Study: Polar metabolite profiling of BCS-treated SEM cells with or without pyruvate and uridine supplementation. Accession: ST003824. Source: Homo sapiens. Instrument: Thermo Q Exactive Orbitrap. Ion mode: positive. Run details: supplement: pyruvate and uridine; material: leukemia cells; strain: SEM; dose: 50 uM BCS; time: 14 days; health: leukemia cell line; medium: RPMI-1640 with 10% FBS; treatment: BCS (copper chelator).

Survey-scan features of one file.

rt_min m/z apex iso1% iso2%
18.48 542.856 8.6e4 - -
18.48 396.872 7.6e4 - -
18.48 736.744 7.3e4 - -
18.48 564.835 6.6e4 - -
18.48 434.332 5.8e4 - -
18.48 107.070 5.4e4 - -
18.48 207.159 5.1e4 - -
18.48 624.745 4.8e4 - -
18.48 261.242 4.0e4 - -
18.48 221.138 3.7e4 - -
18.51 584.756 1.5e5 - -
18.51 186.918 1.4e5 - -
18.51 690.715 8.1e4 - -
18.51 374.825 6.8e4 - -
18.51 328.010 6.8e4 - -
18.51 646.754 6.6e4 - -
18.51 540.794 6.4e4 - -
18.51 175.090 5.8e4 - -
18.51 668.738 5.7e4 - -
18.51 518.810 5.6e4 - -
18.51 708.752 5.3e4 - -
18.51 212.212 4.0e4 - -
18.51 294.226 3.6e4 - -
18.53 372.828 4.9e5 - -
18.53 412.820 3.6e5 - -
18.53 478.792 2.9e5 - -
18.53 350.846 2.0e5 - -
18.53 518.785 1.4e5 - -
18.53 434.828 1.1e5 - -
18.53 456.811 1.1e5 - -
18.53 150.026 9.9e4 - -
18.53 600.730 8.8e4 - -
18.53 496.829 8.3e4 - -
18.53 158.165 7.5e4 - -
18.53 144.932 6.4e4 - -
18.53 578.747 6.1e4 - -
18.53 558.827 5.2e4 - -
18.53 144.935 5.1e4 - -
18.53 580.810 4.3e4 - -
18.53 218.895 4.1e4 - -
18.56 428.794 2.2e5 - -
18.56 494.767 1.9e5 - -
18.56 202.892 1.4e5 - -
18.56 80.954 1.3e5 - -
18.56 308.855 1.2e5 - -
18.56 534.760 8.9e4 - -
18.56 328.864 8.6e4 - -
18.56 472.784 7.9e4 - -
18.56 616.701 7.2e4 - -
18.56 390.800 6.1e4 - -
18.56 512.803 5.9e4 - -
18.56 240.886 5.9e4 - -
18.56 196.938 5.3e4 - -
18.56 618.763 3.7e4 - -
18.56 414.818 3.7e4 - -
18.58 388.802 3.0e5 - -
18.58 510.740 1.7e5 - -
18.58 324.828 1.1e5 - -
18.58 199.180 9.4e4 - -
18.58 450.802 8.3e4 - -
18.58 244.883 5.8e4 - -
18.58 428.819 5.1e4 - -
18.58 446.767 4.1e4 - -
18.58 566.704 3.9e4 - -
18.61 322.830 5.1e5 - -
18.61 404.775 2.0e5 - -
18.61 250.050 1.9e5 - -
18.61 366.820 1.5e5 - -
18.61 444.768 1.4e5 - -
18.61 526.715 1.1e5 - -
18.61 344.838 8.1e4 - -
18.61 488.759 7.9e4 - -
18.61 156.945 5.9e4 - -
18.61 528.777 5.7e4 - -
18.61 253.179 5.2e4 - -
18.61 650.711 4.5e4 - -
18.61 550.760 4.5e4 - -
18.61 243.980 3.7e4 - -
18.61 368.818 3.5e4 - -
18.63 338.804 3.5e5 - -
18.63 260.857 1.8e5 - -
18.63 382.794 1.7e5 - -
18.63 340.802 9.8e4 - -
18.63 504.733 7.9e4 - -
18.63 466.776 7.6e4 - -
18.63 406.773 7.1e4 - -
18.63 160.894 6.6e4 - -
18.63 164.897 4.8e4 - -
18.63 566.731 4.6e4 - -
18.63 750.663 4.4e4 - -
18.63 626.667 4.4e4 - -
18.63 590.776 4.2e4 - -
18.63 588.713 4.0e4 - -
18.63 235.169 3.8e4 - -
18.63 462.741 3.6e4 - -
18.66 146.980 1.6e5 - -
18.66 218.865 1.4e5 - -
18.66 460.743 9.1e4 - -
18.66 482.750 7.1e4 - -
18.66 444.794 6.8e4 - -
18.66 422.748 6.6e4 - -
18.66 666.687 4.6e4 - -
18.66 606.751 4.5e4 - -
18.66 429.238 4.5e4 - -
18.66 728.684 4.1e4 - -
18.66 238.891 4.0e4 - -
18.66 544.688 3.8e4 - -
18.66 628.729 3.7e4 - -
18.69 420.750 1.5e5 - -
18.69 542.689 9.5e4 - -
18.69 360.812 9.2e4 - -
18.69 176.870 7.6e4 - -
18.69 644.704 5.7e4 - -
18.69 136.105 5.0e4 - -
18.69 384.792 4.6e4 - -
18.69 766.637 4.2e4 - -
18.69 128.070 3.8e4 - -
18.69 680.592 3.7e4 - -
18.69 664.624 3.6e4 - -
18.71 96.928 4.7e5 - -
18.71 354.778 2.6e5 - -
18.71 232.841 2.4e5 - -
18.71 276.831 2.0e5 - -
18.71 158.154 1.8e5 - -
18.71 398.767 1.4e5 - -
18.71 180.871 1.2e5 - -
18.71 356.776 9.4e4 - -
18.71 476.716 7.2e4 - -
18.71 558.660 7.1e4 - -
18.71 544.752 7.0e4 - -
18.71 234.839 6.8e4 - -
18.71 172.919 6.6e4 - -
18.71 520.708 6.5e4 - -
18.71 622.721 6.5e4 - -
18.71 278.829 5.9e4 - -
18.71 400.765 5.1e4 - -
18.71 438.721 4.7e4 - -
18.71 682.657 4.1e4 - -
18.71 744.659 3.8e4 - -
18.74 144.982 4.4e5 - -
18.74 314.786 3.8e5 - -
18.74 376.786 1.1e5 - -
18.74 460.768 8.6e4 - -
18.74 598.680 5.5e4 - -
18.74 378.784 5.2e4 - -
18.74 176.867 5.1e4 - -
18.74 462.767 3.7e4 - -
18.76 138.919 7.6e4 - -
18.76 620.659 5.0e4 - -
18.76 194.877 3.7e4 - -
18.79 316.784 1.4e5 - -
18.79 370.752 1.2e5 - -
18.79 436.723 1.0e5 - -
18.79 560.723 8.8e4 - -
18.79 414.742 8.7e4 - -
18.79 498.725 7.1e4 - -
18.79 254.864 5.0e4 - -
18.79 638.695 4.9e4 - -
18.79 760.630 4.6e4 - -
18.79 452.698 4.6e4 - -
18.79 782.612 4.5e4 - -
18.79 574.634 4.1e4 - -
18.79 514.698 3.7e4 - -
18.79 560.658 3.6e4 - -
18.82 660.678 6.9e4 - -
18.82 536.682 5.2e4 - -
18.82 476.742 5.2e4 - -
18.82 576.697 5.2e4 - -
18.82 582.705 5.0e4 - -
18.82 372.750 4.7e4 - -
18.82 492.690 4.2e4 - -
18.82 698.631 4.0e4 - -
18.82 416.740 3.7e4 - -
18.87 343.143 4.0e4 - -
18.89 132.102 6.1e4 - -
18.89 203.223 3.9e4 - -
19.02 256.175 4.7e4 - -
19.02 510.740 4.0e4 - -
19.02 114.066 3.9e4 - -
19.08 399.248 1.1e5 - -
19.08 388.802 9.4e4 - -
19.08 428.794 5.9e4 - -
19.08 130.086 5.1e4 - -
19.10 266.865 3.0e5 - -
19.10 306.857 1.5e5 - -
19.10 372.828 6.0e4 - -
19.15 184.920 1.2e5 - -
19.15 89.107 6.0e4 - -
19.15 130.050 5.4e4 - -
19.15 412.820 3.8e4 - -
19.18 244.190 9.8e4 - -
19.18 280.161 5.7e4 - -
19.18 218.895 5.4e4 - -
19.18 312.899 5.0e4 - -
19.18 211.169 3.6e4 - -
19.21 390.876 5.0e4 - -
19.21 293.195 4.4e4 - -
19.23 185.117 5.1e4 - -
19.23 202.917 3.9e4 - -
19.26 250.891 1.7e5 - -
